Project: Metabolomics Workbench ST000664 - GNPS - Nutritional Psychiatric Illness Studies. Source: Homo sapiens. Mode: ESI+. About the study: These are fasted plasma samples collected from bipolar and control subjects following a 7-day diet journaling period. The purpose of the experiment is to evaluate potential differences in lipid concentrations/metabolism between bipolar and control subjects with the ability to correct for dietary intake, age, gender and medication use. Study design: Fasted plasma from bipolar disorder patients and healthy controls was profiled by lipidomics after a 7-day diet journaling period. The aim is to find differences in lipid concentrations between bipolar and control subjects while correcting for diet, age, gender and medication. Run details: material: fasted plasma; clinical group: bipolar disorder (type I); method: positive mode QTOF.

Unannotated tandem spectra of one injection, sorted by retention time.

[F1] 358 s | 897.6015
(184.073 183)|(703.575 1000)|(897.603 185).

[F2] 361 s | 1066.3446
(184.074 166)|(542.487 31)|(666.483 114)|(667.487 48)|(703.572 1000)|(704.577 424)|(725.557 618)|(726.558 299)|(1066.347 390).

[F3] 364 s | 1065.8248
(184.074 152)|(542.493 39)|(666.482 113)|(703.574 1000)|(704.579 37)|(725.556 749)|(726.558 27)|(780.555 21).

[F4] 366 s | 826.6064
(184.074 170)|(627.539 21)|(768.553 1000)|(826.598 626).

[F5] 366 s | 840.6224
(184.074 117)|(782.570 1000)|(840.622 175).

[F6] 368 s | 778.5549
(146.981 81)|(184.073 93)|(573.488 163)|(595.469 773)|(719.463 1000)|(751.568 78)|(752.577 73).

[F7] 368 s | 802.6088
(184.073 156)|(619.470 164)|(743.464 169)|(744.554 1000).

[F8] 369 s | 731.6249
(184.074 1000)|(185.077 325)|(186.078 128)|(713.586 49).

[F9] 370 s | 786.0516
(125.001 62)|(184.074 1000)|(185.076 314)|(186.078 241)|(187.078 35)|(467.352 38)|(542.505 34)|(621.490 36)|(666.476 72)|(725.529 37)|(725.555 224)|(725.595 47)|(726.530 37)|(726.548 91)|(726.574 51)|(746.475 48)|(751.557 98)|(766.539 170)|(767.523 67)|(782.562 31)|(782.578 73)|(783.067 82)|(783.589 47)|(786.062 72).

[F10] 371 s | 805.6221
(146.982 66)|(184.074 457)|(600.505 142)|(621.485 135)|(622.485 839)|(745.470 62)|(746.480 1000)|(747.565 61)|(782.567 74).

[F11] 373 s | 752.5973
(184.075 142)|(567.695 30)|(568.505 96)|(568.528 40)|(569.510 671)|(611.490 79)|(611.509 68)|(692.491 95)|(693.504 1000)|(750.149 33).

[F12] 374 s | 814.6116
(184.074 279)|(629.549 401)|(756.553 1000)|(806.570 799).
